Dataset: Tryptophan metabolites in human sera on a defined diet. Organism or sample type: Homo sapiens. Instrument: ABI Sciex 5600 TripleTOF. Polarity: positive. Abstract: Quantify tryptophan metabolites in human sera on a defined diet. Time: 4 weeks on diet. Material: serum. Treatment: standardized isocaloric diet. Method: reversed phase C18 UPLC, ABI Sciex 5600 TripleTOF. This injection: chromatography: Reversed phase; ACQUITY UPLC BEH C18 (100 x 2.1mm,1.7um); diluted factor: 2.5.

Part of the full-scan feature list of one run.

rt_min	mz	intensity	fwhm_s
6.25	212.115	6.6e1	18
6.25	75.049	4.7e1	25
6.25	56.015	4.2e1	18
6.33	97.072	1.4e2	14
6.33	218.047	1.4e2	32
6.40	153.038	5.5e2	9
6.40	175.051	4.8e2	9
6.40	300.179	4.0e2	14
6.40	188.090	3.2e2	16
6.40	171.118	2.7e2	48
6.40	377.259	2.0e2	14
6.40	226.041	2.0e2	7
6.40	235.121	9.6e1	21
6.40	147.127	8.8e1	46
6.40	210.134	8.0e1	12
6.44	151.126	5.8e2	9
6.44	133.114	5.0e2	18
6.44	239.115	4.7e2	30
6.44	215.151	3.7e2	14
6.44	327.117	3.4e2	9
6.44	161.112	2.9e2	14
6.44	341.133	2.5e2	16
6.44	413.314	2.0e2	7
6.44	313.180	1.9e2	14
6.44	169.139	1.7e2	14
6.44	215.047	1.5e2	21
6.44	138.992	1.5e2	14
6.44	101.972	1.2e2	23
6.44	209.104	1.2e2	16
6.44	265.134	1.2e2	44
6.44	143.047	1.1e2	16
6.44	160.114	8.3e1	28
6.44	105.079	8.0e1	12
6.44	127.973	4.4e1	14
6.48	140.002	1.1e2	25
6.48	134.083	8.4e1	25
6.48	223.158	7.8e1	23
6.48	118.948	7.3e1	39
6.48	153.069	6.1e1	25
6.52	87.050	8.0e2	9
6.52	335.162	7.1e2	18
6.52	355.149	6.9e2	14
6.52	171.014	6.9e2	7
6.52	153.106	6.5e2	9
6.52	236.194	6.2e2	30
6.52	217.129	5.7e2	25
6.52	118.132	4.1e2	9
6.52	183.120	3.9e2	12
6.52	128.981	3.6e2	12
6.52	371.148	3.5e2	14
6.52	153.142	3.0e2	9
6.52	245.103	2.5e2	41
6.52	242.172	2.5e2	14
6.52	158.133	2.4e2	14
6.52	220.206	2.4e2	23
6.52	107.095	2.3e2	12
6.52	145.968	2.2e2	37
6.52	91.062	2.0e2	16
6.52	111.089	1.8e2	11
6.52	172.995	1.8e2	14
6.52	221.177	1.7e2	16
6.52	126.069	1.5e2	18
6.52	234.009	1.4e2	25
6.52	170.135	1.2e2	37
6.52	113.045	1.1e2	37
6.52	116.080	9.9e1	39
6.52	243.150	9.7e1	25
6.52	82.019	8.3e1	28
6.52	137.075	8.0e1	30
6.56	140.081	2.5e2	25
6.56	139.088	1.9e2	16
6.56	209.138	1.1e2	53
6.56	157.099	6.7e1	23
6.60	245.165	3.9e2	18
6.60	143.972	3.6e2	34
6.60	211.121	2.9e2	18
6.60	124.050	1.4e2	9
6.60	195.090	1.3e2	14
6.60	172.010	1.3e2	18
6.60	249.135	1.1e2	14
6.60	371.360	1.1e2	30
6.60	219.127	1.0e2	18
6.60	108.053	1.0e2	23
6.60	135.056	1.0e2	25
6.60	163.129	9.3e1	39
6.60	98.067	9.2e1	18
6.60	200.090	8.8e1	18
6.60	115.950	8.6e1	18
6.60	152.086	7.7e1	18
6.60	239.262	7.5e1	25
6.60	100.940	6.9e1	21
6.60	107.058	6.1e1	18
6.60	96.052	5.4e1	32
6.63	239.154	7.7e1	32
6.67	421.292	4.4e2	11
6.67	123.065	2.8e2	23
6.67	90.514	2.2e2	11
6.67	317.191	2.1e2	14
6.67	203.074	2.1e2	39
6.67	351.347	2.0e2	14
6.67	167.933	2.0e2	28
6.67	126.066	1.8e2	21
6.67	225.984	1.7e2	46
6.67	277.137	1.7e2	14
6.67	125.976	1.4e2	41
6.67	107.959	1.4e2	25
6.67	279.189	1.3e2	16
6.67	195.137	1.3e2	32
6.67	135.957	1.2e2	25
6.67	99.052	1.1e2	39
6.67	172.116	1.1e2	25
6.67	372.145	7.7e1	23
6.67	105.079	7.7e1	18
6.67	102.962	7.6e1	55
6.67	108.970	6.8e1	25
6.67	100.120	6.0e1	18
6.71	173.097	7.1e2	9
6.71	109.110	5.1e2	7
6.71	241.169	5.1e2	7
6.71	146.073	2.3e2	34
6.71	113.069	1.4e2	14
6.71	251.153	9.6e1	34
6.71	56.014	4.5e1	34
6.75	347.245	6.6e2	21
6.75	163.092	2.0e2	14
6.75	135.092	1.8e2	14
6.75	325.260	1.7e2	14
6.75	327.118	1.6e2	9
6.75	210.066	1.3e2	9
6.75	207.122	1.2e2	44
6.75	225.282	9.6e1	30
6.79	223.118	6.8e2	9
6.79	175.051	5.1e2	14
6.79	169.139	1.5e2	21
6.79	112.087	6.4e1	39
6.79	210.134	6.2e1	18
6.83	145.944	8.1e2	9
6.83	217.128	7.3e2	18
6.83	149.038	6.4e2	11
6.83	114.981	6.0e2	11
6.83	267.151	5.7e2	12
6.83	155.122	4.8e2	11
6.83	130.060	4.6e2	11
6.83	156.980	3.1e2	34
6.83	129.065	2.4e2	14
6.83	157.101	2.2e2	11
6.83	108.090	2.2e2	60
6.83	235.193	2.2e2	18
6.83	90.954	2.0e2	16
6.83	132.078	1.8e2	23
6.83	119.096	1.7e2	16
6.83	141.082	1.3e2	55
6.83	142.136	8.4e1	18
6.83	269.165	6.8e1	21
6.86	121.111	6.0e2	9
6.86	128.962	4.9e2	37
6.86	149.108	4.7e2	11
6.86	167.122	4.0e2	21
6.86	95.093	2.8e2	11
6.86	255.149	1.0e2	16
6.86	279.149	9.2e1	18
6.86	64.002	5.3e1	34
6.86	75.050	3.9e1	21
6.90	137.109	5.9e2	16
6.90	195.119	5.6e2	18
6.90	117.967	5.5e2	9
6.90	56.968	5.5e2	11
6.90	118.132	4.7e2	9
6.90	172.151	4.3e2	16
6.90	213.133	4.2e2	14
6.90	84.965	4.0e2	14
6.90	85.035	3.3e2	11
6.90	84.003	2.6e2	37
6.98	310.238	7.8e2	14
6.98	193.104	3.0e2	16
6.98	229.167	2.7e2	30
6.98	251.212	2.0e2	23
6.98	241.096	1.7e2	12
6.98	197.100	1.3e2	16
6.98	249.137	1.2e2	53
6.98	133.941	7.3e1	28
6.98	100.120	7.2e1	11
7.06	149.059	2.5e2	16
7.06	128.080	8.7e1	30
7.13	80.055	3.7e2	37
7.13	126.975	3.3e2	62
7.13	189.108	2.2e2	18
7.13	69.998	2.0e2	39
7.13	71.934	1.9e2	55
7.13	135.128	9.1e1	32
7.13	137.075	8.3e1	32
7.13	87.951	7.8e1	25
7.13	196.933	7.6e1	21
7.13	171.166	7.5e1	21
7.13	91.512	5.3e1	41
7.13	83.945	4.5e1	23
7.17	186.975	6.9e2	18
7.17	391.275	6.6e2	9
7.17	97.974	5.8e2	16
7.17	236.965	4.8e2	28
7.17	167.122	4.5e2	7
7.17	138.000	4.1e2	12
7.17	143.972	3.5e2	34
7.17	252.186	3.1e2	7
7.17	369.291	3.0e2	12
7.17	355.111	2.2e2	25
7.17	126.066	2.2e2	12
7.17	85.948	2.2e2	16
7.17	165.107	2.0e2	12
7.17	284.219	2.0e2	11
7.17	99.053	1.6e2	30
7.17	156.115	1.5e2	18
7.17	144.116	1.4e2	16
7.17	68.998	9.7e1	18
7.17	144.079	9.4e1	25
7.21	211.155	1.6e2	16
7.21	234.007	1.2e2	21
7.21	155.096	1.1e2	32
7.21	140.000	9.8e1	16
7.21	191.955	6.4e1	23
7.21	132.015	6.4e1	21
7.21	243.910	5.4e1	16
7.21	99.088	3.9e1	23
7.25	141.002	1.4e2	62
7.25	224.095	6.8e1	18
7.25	84.952	3.9e1	21
7.29	123.065	1.6e2	25
7.29	102.021	1.1e2	32
7.29	234.117	8.3e1	41
7.32	55.011	2.6e2	39
7.32	295.244	9.1e1	16
7.32	102.099	8.1e1	32
7.32	101.948	7.3e1	18
7.32	132.112	4.4e1	21
7.36	391.330	5.7e2	14
7.36	122.107	5.4e2	30
7.36	269.167	5.3e2	18
7.36	199.114	5.1e2	14
7.36	136.074	4.6e2	32
7.36	219.197	4.0e2	14
7.36	141.972	3.7e2	25
7.36	279.124	3.0e2	21
7.36	183.118	2.9e2	18
7.36	193.141	2.9e2	9
7.36	221.141	2.7e2	25
7.36	131.979	2.5e2	11
7.36	187.079	2.0e2	57
7.36	225.283	1.9e2	32
7.36	129.081	1.8e2	7
7.36	104.017	1.8e2	28
7.36	281.081	1.8e2	25
7.36	119.097	1.8e2	28
7.36	266.203	1.6e2	30
7.36	107.959	1.5e2	37
7.36	274.198	1.5e2	21
7.36	136.124	1.0e2	62
7.36	94.072	1.0e2	28
7.36	86.103	6.7e1	34
7.40	335.165	5.5e2	18
7.40	79.060	4.6e2	9
7.40	81.076	4.5e2	7
7.40	253.133	4.2e2	14
7.40	93.077	3.6e2	14
7.40	91.061	3.4e2	9
7.40	226.205	2.9e2	21
7.40	140.082	2.4e2	18
7.40	139.088	2.3e2	14
7.40	84.051	1.3e2	37
7.40	368.285	1.2e2	9
7.44	111.090	6.8e2	9
7.44	277.133	6.1e2	9
7.44	151.090	6.1e2	14
7.44	317.230	4.5e2	16
7.44	256.187	4.5e2	14
7.44	241.278	3.9e2	18
7.44	239.115	3.8e2	12
7.44	351.196	3.6e2	14
7.44	205.107	3.2e2	34
7.44	137.108	2.5e2	12
7.44	127.051	2.3e2	16
7.44	263.156	2.2e2	18
7.44	413.320	2.1e2	18
7.44	305.191	2.0e2	14
7.44	97.962	1.7e2	21
7.44	105.078	1.6e2	14
7.44	367.344	1.6e2	32
7.44	223.118	1.6e2	30
7.44	279.189	1.4e2	21
7.44	159.128	1.3e2	16
7.44	383.340	1.1e2	30
7.44	268.135	1.1e2	18
7.44	239.262	9.9e1	25
7.44	182.979	9.9e1	16
7.44	116.985	8.7e1	34
7.44	121.077	8.1e1	7
7.44	393.343	7.3e1	21
7.44	104.079	7.0e1	41
7.48	287.088	5.3e2	14
7.48	83.055	4.7e2	14
7.48	435.308	2.7e2	18
7.52	179.124	3.9e2	16
7.52	237.135	3.4e2	14
7.52	193.102	1.5e2	28
7.52	90.953	6.8e1	14
7.55	293.171	2.5e2	41
7.55	171.097	1.4e2	41
7.55	85.001	6.6e1	62
7.59	187.171	8.3e2	9
7.59	300.179	7.7e2	25
7.59	139.125	7.6e2	9
7.59	128.962	6.9e2	11
7.59	371.145	6.4e2	9
7.59	149.038	5.8e2	9
7.59	220.136	5.7e2	11
7.59	118.132	4.8e2	11
7.59	151.126	4.3e2	11
7.59	85.072	2.9e2	11
7.59	121.111	2.8e2	18
7.59	123.126	2.7e2	11
7.59	133.113	2.5e2	11
7.59	94.974	2.5e2	9
7.59	129.081	2.1e2	7
7.59	178.140	2.0e2	16
7.59	175.994	2.0e2	30
7.59	79.059	1.6e2	11
7.59	99.957	1.1e2	67
7.63	95.092	2.4e2	32
7.67	211.156	5.3e2	9
7.67	123.091	4.4e2	14
7.67	151.090	3.3e2	14
7.67	141.104	2.2e2	11
7.75	205.081	2.3e2	11
7.75	155.018	9.3e1	39
7.78	352.353	4.9e2	32
7.78	361.261	4.6e2	9
7.78	236.193	3.3e2	28
7.78	183.097	3.1e2	11
7.78	268.182	2.8e2	7
7.78	339.275	2.4e2	14
7.78	223.157	2.3e2	21
7.78	257.165	2.1e2	16
7.78	234.118	1.9e2	30
7.78	263.156	1.6e2	7
7.78	234.007	1.2e2	44
7.78	98.992	1.2e2	32
7.78	85.948	1.0e2	37
7.78	275.920	9.3e1	14
7.78	124.050	8.4e1	41
7.78	221.106	5.5e1	12
7.82	170.135	4.9e2	16
7.82	295.187	3.0e2	30
7.82	279.151	1.0e2	25
7.82	143.120	9.4e1	16
7.82	129.064	9.3e1	34
7.82	102.021	8.5e1	39
7.82	221.177	8.0e1	53
7.82	100.084	8.0e1	32
7.82	172.009	7.8e1	30
7.82	135.092	7.1e1	18
7.82	107.959	6.7e1	37
7.82	355.111	6.5e1	23
7.82	143.048	5.9e1	34
7.82	138.067	5.6e1	25
7.82	200.112	4.9e1	25
7.86	235.120	1.5e2	23
7.90	311.182	6.2e2	14
7.90	121.111	2.8e2	11
7.90	166.103	1.9e2	18
7.90	353.359	1.6e2	55
7.90	120.091	1.5e2	18
7.90	165.106	1.1e2	44
7.90	147.128	1.0e2	44
7.90	210.137	7.2e1	18
7.90	100.120	5.3e1	34
7.94	312.252	4.8e2	11
7.94	122.975	2.3e2	16
7.94	251.154	2.2e2	28
7.94	129.080	1.9e2	23
7.94	128.982	1.7e2	16
7.94	167.933	1.5e2	37
7.94	138.993	1.3e2	18
7.94	140.001	1.1e2	37
7.94	182.981	1.0e2	16
7.94	86.103	6.9e1	25
7.94	111.088	5.9e1	16
7.97	98.969	5.4e2	39
7.97	195.932	3.9e2	28
7.97	97.973	3.3e2	39
7.97	186.975	3.1e2	28
7.97	228.219	2.5e2	23
7.97	250.205	2.4e2	23
7.97	84.050	1.0e2	154
7.97	53.847	9.1e1	44
7.97	145.063	8.6e1	46
7.97	102.100	8.0e1	37
7.97	336.168	7.1e1	41
7.97	91.512	5.8e1	21
7.97	116.080	5.4e1	21
8.01	124.976	7.0e2	37
8.01	233.104	4.1e2	9
